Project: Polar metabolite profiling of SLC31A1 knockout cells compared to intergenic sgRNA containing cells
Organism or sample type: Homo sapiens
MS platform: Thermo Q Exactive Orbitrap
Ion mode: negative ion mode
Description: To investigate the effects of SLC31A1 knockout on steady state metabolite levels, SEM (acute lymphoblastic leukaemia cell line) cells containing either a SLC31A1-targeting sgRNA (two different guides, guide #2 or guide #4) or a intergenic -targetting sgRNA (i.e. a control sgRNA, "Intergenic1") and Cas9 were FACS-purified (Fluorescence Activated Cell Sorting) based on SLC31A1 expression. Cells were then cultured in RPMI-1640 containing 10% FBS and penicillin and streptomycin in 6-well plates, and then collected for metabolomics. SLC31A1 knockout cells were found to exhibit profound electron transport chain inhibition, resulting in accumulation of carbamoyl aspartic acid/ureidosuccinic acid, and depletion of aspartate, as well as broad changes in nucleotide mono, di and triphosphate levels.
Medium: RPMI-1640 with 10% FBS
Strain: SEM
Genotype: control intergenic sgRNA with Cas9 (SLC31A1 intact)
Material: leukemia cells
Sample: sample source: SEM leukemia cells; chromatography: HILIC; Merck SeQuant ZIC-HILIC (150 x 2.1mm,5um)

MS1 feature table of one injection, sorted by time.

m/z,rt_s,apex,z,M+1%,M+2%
139.999,422,2.3e6,-,-,-
127.004,422,1.9e6,-,-,-
235.046,422,1.6e6,-,-,-
102.020,422,5.5e5,-,-,-
103.003,422,5.0e5,-,-,-
220.046,422,4.8e5,-,-,-
142.999,422,4.7e5,-,-,-
387.057,422,4.3e5,-,-,-
495.079,422,4.2e5,-,-,-
405.067,422,3.2e5,-,-,-
96.993,422,2.7e5,-,-,-
166.015,422,2.6e5,-,-,-
451.090,422,2.5e5,-,-,-
167.035,422,2.4e5,-,-,-
315.053,422,2.2e5,-,-,-
255.051,422,2.1e5,-,-,-
521.095,422,2.1e5,-,-,-
478.087,422,1.8e5,-,-,-
237.062,423,1.3e6,-,-,-
249.062,423,9.9e5,-,-,-
156.030,423,6.2e5,-,-,-
213.040,423,5.6e5,-,-,-
168.030,423,5.5e5,-,-,-
520.960,423,3.7e5,-,-,-
188.056,423,3.6e5,-,-,-
231.062,423,3.5e5,-,-,-
439.036,423,3.5e5,-,-,-
219.015,423,3.0e5,-,-,-
731.037,423,2.6e5,-,-,-
157.014,423,2.6e5,-,-,-
202.040,423,2.3e5,-,-,-
109.029,423,2.2e5,-,-,-
421.099,423,2.0e5,-,-,-
278.983,423,1.8e5,-,-,-
551.105,423,1.7e5,-,-,-
289.056,424,2.1e6,-,-,-
203.037,424,1.2e6,-,-,-
479.085,424,6.4e5,-,-,-
335.045,424,5.7e5,-,-,-
95.014,424,5.6e5,-,-,-
139.004,424,4.4e5,-,-,-
289.037,424,3.9e5,-,-,-
172.030,424,3.6e5,-,-,-
357.047,424,3.2e5,-,-,-
197.977,424,2.9e5,-,-,-
381.970,424,2.8e5,-,-,-
493.100,424,2.6e5,-,-,-
134.046,424,2.5e5,-,-,-
135.056,424,2.4e5,-,-,-
395.179,424,2.3e5,-,-,-
275.980,424,2.3e5,-,-,-
365.073,424,2.1e5,-,-,-
303.974,424,1.9e5,-,-,-
225.041,424,1.9e5,-,-,-
321.985,424,1.9e5,-,-,-
427.940,424,1.8e5,-,-,-
173.026,425,1.4e6,-,-,-
204.051,425,1.3e6,-,-,-
247.027,425,1.2e6,-,-,-
174.041,425,9.4e5,-,-,-
689.028,425,7.0e5,1,28,-
437.074,425,5.2e5,-,-,-
261.025,425,3.4e5,-,-,-
154.051,425,2.8e5,-,-,-
481.100,425,2.4e5,-,-,-
227.020,425,1.9e5,-,-,-
418.067,425,1.8e5,-,-,-
593.959,426,1.3e6,1,20,-
198.041,426,9.9e5,-,-,-
419.064,426,8.2e5,-,-,-
277.037,426,6.8e5,-,-,-
140.035,426,4.6e5,-,-,-
197.995,426,3.7e5,-,-,-
301.037,426,3.4e5,-,-,-
191.056,426,3.4e5,-,-,-
304.048,426,2.2e5,-,-,-
629.123,426,2.1e5,-,-,-
246.030,426,1.8e5,-,-,-
376.058,427,3.7e5,-,-,-
598.992,427,2.3e5,-,-,-
377.053,429,1.6e6,-,-,-
203.020,429,1.6e6,1,11,-
333.027,429,9.3e5,-,-,-
132.030,429,6.2e5,-,-,-
587.111,429,6.2e5,-,-,-
554.984,429,5.5e5,-,-,-
355.052,429,3.1e5,-,-,-
157.026,429,2.9e5,-,-,-
194.046,429,2.6e5,-,-,-
261.980,429,2.2e5,-,-,-
463.053,430,2.0e6,1,19,-
72.993,430,1.6e6,-,-,-
363.038,430,1.2e6,-,-,-
401.053,430,5.7e5,-,-,-
462.057,430,5.3e5,-,-,-
232.054,430,4.1e5,-,-,-
387.038,430,3.8e5,-,-,-
506.068,430,2.7e5,-,-,-
94.030,430,2.6e5,-,-,-
595.957,430,2.2e5,-,-,-
494.096,430,2.2e5,-,-,-
113.035,430,2.2e5,-,-,-
556.983,431,1.6e6,1,22,-
244.015,431,1.1e6,-,-,-
276.053,431,9.2e5,-,-,-
349.059,431,8.1e5,-,-,-
442.959,431,5.0e5,-,-,-
347.043,431,4.7e5,-,-,-
161.002,431,3.0e5,-,-,-
273.025,431,2.6e5,-,-,-
364.069,431,2.2e5,-,-,-
365.036,431,1.7e5,-,-,-
122.085,432,1.6e6,-,-,-
189.041,432,1.2e6,-,-,-
116.072,432,1.2e6,-,-,-
361.058,432,8.9e5,-,-,-
75.026,432,4.6e5,-,-,-
346.047,432,1.9e5,-,-,-
270.073,433,9.5e5,1,13,-
354.068,433,8.8e5,-,-,-
144.030,433,8.2e5,-,-,-
505.064,433,7.6e5,-,-,-
75.011,433,6.5e5,-,-,-
115.004,433,4.2e5,-,-,-
431.064,433,3.4e5,-,-,-
161.002,433,2.7e5,-,-,-
332.031,433,2.5e5,-,-,-
161.016,433,2.3e5,-,-,-
161.004,433,2.3e5,-,-,-
332.043,433,2.0e5,-,-,-
317.032,433,2.0e5,-,-,-
321.019,433,1.9e5,-,-,-
121.041,433,1.9e5,-,-,-
217.836,433,1.8e5,-,-,-
364.041,433,1.7e5,-,-,-
330.027,433,1.7e5,-,-,-
126.905,434,2.3e6,-,-,-
387.821,434,8.1e5,-,-,-
389.819,434,4.2e5,-,-,-
197.046,434,3.6e5,-,-,-
393.096,434,3.3e5,-,-,-
240.063,434,3.1e5,-,-,-
394.080,434,2.4e5,-,-,-
83.014,434,2.2e5,-,-,-
365.009,434,2.1e5,-,-,-
417.048,434,2.0e5,-,-,-
504.067,434,1.9e5,-,-,-
179.035,434,1.8e5,-,-,-
380.101,434,1.8e5,-,-,-
305.032,435,1.4e6,1,11,-
313.020,435,1.4e6,1,16,-
409.062,435,5.5e5,-,-,-
215.838,435,4.0e5,-,-,-
304.036,435,3.8e5,-,-,-
397.099,435,2.5e5,-,-,-
172.062,435,2.0e5,-,-,-
477.069,435,2.0e5,-,-,-
153.992,435,1.9e5,-,-,-
131.035,437,2.1e6,-,-,-
87.009,437,1.6e6,-,-,-
309.083,437,1.0e6,1,22,-
361.022,437,9.8e5,-,-,-
433.043,437,7.1e5,-,-,-
161.046,437,6.6e5,-,-,-
124.040,437,5.2e5,-,-,-
214.036,437,4.4e5,-,-,-
149.046,437,3.5e5,-,-,-
441.088,437,2.6e5,-,-,-
336.075,437,2.4e5,-,-,-
99.045,437,2.4e5,-,-,-
357.047,437,2.0e5,-,-,-
130.051,437,1.7e5,-,-,-
221.067,438,5.5e5,-,-,-
86.025,438,2.4e5,-,-,-
343.068,439,4.8e5,-,-,-
254.067,439,3.8e5,-,-,-
197.977,439,3.1e5,-,-,-
112.040,439,3.1e5,-,-,-
535.074,439,2.9e5,-,-,-
353.037,439,2.8e5,-,-,-
360.026,439,2.4e5,-,-,-
425.057,439,2.2e5,-,-,-
392.064,439,2.1e5,-,-,-
345.083,439,1.8e5,-,-,-
171.041,440,2.3e6,1,7,-
586.993,440,5.8e5,1,24,-
85.029,440,4.9e5,-,-,-
142.051,440,4.4e5,-,-,-
321.047,440,2.5e5,-,-,-
393.048,440,2.0e5,-,-,-
395.000,440,1.9e5,-,-,-
212.056,440,1.8e5,-,-,-
359.062,441,2.3e6,1,17,-
152.996,441,8.2e5,-,-,-
335.043,441,5.4e5,-,-,-
298.003,441,5.2e5,-,-,-
257.030,441,4.0e5,-,-,-
391.033,441,3.3e5,-,-,-
372.971,441,2.6e5,-,-,-
91.022,441,2.6e5,-,-,-
403.088,441,2.0e5,-,-,-
455.068,441,1.9e5,-,-,-
379.069,441,1.8e5,-,-,-
438.013,441,1.8e5,-,-,-
391.052,442,4.5e5,-,-,-
197.996,442,3.8e5,-,-,-
383.047,442,3.0e5,-,-,-
493.065,442,2.8e5,-,-,-
272.041,442,2.6e5,-,-,-
285.025,442,2.4e5,-,-,-
294.993,442,2.4e5,-,-,-
116.035,442,2.3e5,-,-,-
220.083,442,2.1e5,-,-,-
346.078,442,2.0e5,-,-,-
363.057,444,7.1e5,-,-,-
243.015,444,5.6e5,-,-,-
198.986,444,3.4e5,-,-,-
227.067,444,2.6e5,-,-,-
187.098,444,2.0e5,-,-,-
242.028,445,1.5e6,1,18,-
120.070,445,1.2e6,-,-,-
245.039,445,1.1e6,1,14,-
306.053,445,3.1e5,-,-,-
135.971,445,2.2e5,-,-,-
223.025,445,2.2e5,-,-,-
145.051,445,1.9e5,-,-,-
398.967,445,1.8e5,-,-,-
344.063,445,1.8e5,-,-,-
221.030,446,6.4e5,-,-,-
253.035,446,3.0e5,-,-,-
459.905,446,2.8e5,-,-,-
334.078,446,2.8e5,-,-,-
279.072,446,2.4e5,-,-,-
197.913,446,1.9e5,-,-,-
259.009,446,1.9e5,-,-,-
331.067,447,1.6e6,1,14,-
120.045,447,8.6e5,-,-,-
445.099,447,5.4e5,-,-,-
164.035,447,3.9e5,-,-,-
138.056,447,3.9e5,-,-,-
363.093,447,3.8e5,-,-,-
197.977,447,3.4e5,-,-,-
157.014,447,3.4e5,-,-,-
96.977,447,3.1e5,-,-,-
201.052,447,2.1e5,-,-,-
109.029,447,2.1e5,-,-,-
141.019,448,5.7e5,-,-,-
321.083,448,3.3e5,-,-,-
264.072,448,3.2e5,-,-,-
262.057,448,2.7e5,-,-,-
156.078,448,2.5e5,-,-,-
475.002,448,2.3e5,-,-,-
172.958,448,2.0e5,-,-,-
248.049,448,1.8e5,-,-,-
106.996,449,1.2e6,-,-,-
303.036,449,7.1e5,-,-,-
343.031,449,5.8e5,1,20,-
228.063,449,5.0e5,-,-,-
375.057,449,2.9e5,-,-,-
625.951,449,2.8e5,-,-,-
139.999,449,2.7e5,-,-,-
136.994,449,2.5e5,-,-,-
108.045,449,2.5e5,-,-,-
200.986,449,2.5e5,-,-,-
153.990,449,2.1e5,-,-,-
349.078,450,1.5e6,1,18,-
458.902,450,1.4e6,-,-,-
460.900,450,7.3e5,1,18,-
220.046,450,6.5e5,-,-,-
113.024,450,5.7e5,-,-,-
137.024,450,4.8e5,-,-,-
181.014,450,4.1e5,-,-,-
345.047,450,3.5e5,-,-,-
125.002,450,2.5e5,-,-,-
135.986,450,2.2e5,-,-,-
291.036,452,1.9e6,1,9,-
247.046,452,1.8e6,-,-,-
125.024,452,1.5e6,-,-,-
319.067,452,1.2e6,1,18,39
245.078,452,7.7e5,-,-,-
155.035,452,6.7e5,-,-,-
299.041,452,6.1e5,-,-,-
143.035,452,4.8e5,-,-,-
222.062,452,4.5e5,-,-,-
160.025,452,3.7e5,-,-,-
195.030,452,3.1e5,-,-,-
454.009,452,2.9e5,-,-,-
435.078,452,2.4e5,-,-,-
290.052,452,2.4e5,-,-,-
198.060,452,2.1e5,-,-,-
315.036,452,1.8e5,-,-,-
401.073,452,1.7e5,-,-,-
249.042,453,9.4e5,-,-,-
184.025,453,5.8e5,-,-,-
391.088,453,2.9e5,-,-,-
416.947,453,2.5e5,-,-,-
345.064,453,2.5e5,-,-,-
306.064,453,2.2e5,-,-,-
331.048,453,1.9e5,-,-,-
267.062,453,1.8e5,-,-,-
111.020,453,1.7e5,-,-,-
288.072,454,1.1e6,-,-,-
275.021,454,6.6e5,-,-,-
301.037,454,4.6e5,-,-,-
323.079,454,3.1e5,-,-,-
375.074,454,2.9e5,-,-,-
203.037,454,2.0e5,-,-,-
351.074,454,1.9e5,-,-,-
263.058,454,1.9e5,-,-,-
322.980,454,1.8e5,-,-,-
449.075,454,1.7e5,-,-,-
405.084,454,1.7e5,-,-,-
277.037,455,2.1e6,1,12,-
188.025,455,8.3e5,-,-,-
208.993,455,5.9e5,-,-,-
406.068,455,3.4e5,-,-,-
151.061,455,2.0e5,-,-,-
176.056,455,1.8e5,-,-,-
180.067,456,1.4e6,-,-,-
80.965,456,5.5e5,-,-,-
101.061,457,1.8e5,-,-,-
72.993,458,1.9e6,-,-,-
185.057,458,1.1e6,-,-,-
357.094,458,1.8e5,-,-,-
105.046,460,2.0e6,-,-,-
190.094,460,1.8e6,-,-,-
261.072,460,6.0e5,-,-,-
219.017,461,5.6e5,-,-,-
311.008,461,3.7e5,-,-,-
233.028,462,8.7e5,-,-,-
218.046,462,4.2e5,-,-,-
198.004,462,2.9e5,-,-,-
399.024,463,6.7e5,-,-,-
235.990,463,5.0e5,-,-,-
423.024,463,2.9e5,-,-,-
164.989,463,2.7e5,-,-,-
154.996,463,2.3e5,-,-,-
211.046,464,1.6e6,-,-,-
131.015,464,1.4e6,-,-,-
233.047,464,1.3e6,-,-,-
149.045,464,1.1e6,-,-,-
215.067,464,7.8e5,-,-,-
630.966,464,7.4e5,-,-,-
219.046,464,7.0e5,-,-,-
223.046,464,5.4e5,-,-,-
367.015,464,5.2e5,-,-,-
164.028,464,4.0e5,-,-,-
270.073,464,2.7e5,-,-,-
219.023,465,2.1e6,-,-,-
146.975,465,2.0e6,-,-,-
187.072,465,1.4e6,-,-,-
254.001,465,1.2e6,-,-,-
169.062,465,3.6e5,-,-,-
401.053,467,5.6e5,-,-,-
304.036,467,3.6e5,-,-,-
164.986,467,3.5e5,-,-,-
426.035,468,1.8e6,1,19,-
101.005,468,9.5e5,-,-,-
331.980,468,5.6e5,-,-,-
274.037,468,5.4e5,-,-,-
296.062,468,4.7e5,-,-,-
318.044,468,4.2e5,-,-,-
105.006,468,3.1e5,-,-,-
188.013,468,2.7e5,-,-,-
305.032,469,1.7e6,-,-,-
100.008,469,3.0e5,-,-,-
122.025,469,2.4e5,-,-,-
127.003,470,1.1e6,-,-,-
187.025,470,8.5e5,-,-,-
616.088,470,5.1e5,-,-,-
130.019,470,4.6e5,-,-,-
332.976,470,4.5e5,-,-,-
301.037,470,3.8e5,-,-,-
91.022,470,3.3e5,-,-,-
297.009,471,1.9e6,-,-,-
296.013,471,6.9e5,-,-,-
271.046,471,6.6e5,-,-,-
152.035,471,4.0e5,-,-,-
151.997,471,3.7e5,-,-,-
232.051,471,3.3e5,-,-,-
259.978,471,2.1e5,-,-,-
365.053,471,2.0e5,-,-,-
213.041,472,2.2e6,-,-,-
287.041,472,1.5e6,1,14,-
312.969,472,5.3e5,-,-,-
278.999,472,4.2e5,-,-,-
353.073,472,4.1e5,-,-,-
374.986,472,3.6e5,-,-,-
495.091,472,3.3e5,-,-,-
389.053,472,2.9e5,-,-,-
327.053,472,2.7e5,-,-,-
138.002,472,2.5e5,-,-,-
163.113,472,2.3e5,-,-,-
292.067,473,1.8e6,-,-,-
191.020,473,1.7e6,-,-,-
233.030,473,1.6e6,-,-,-
232.063,473,1.4e6,-,-,-
269.030,473,1.2e6,-,-,-
331.067,473,1.2e6,-,-,-
322.059,473,1.0e6,-,-,-
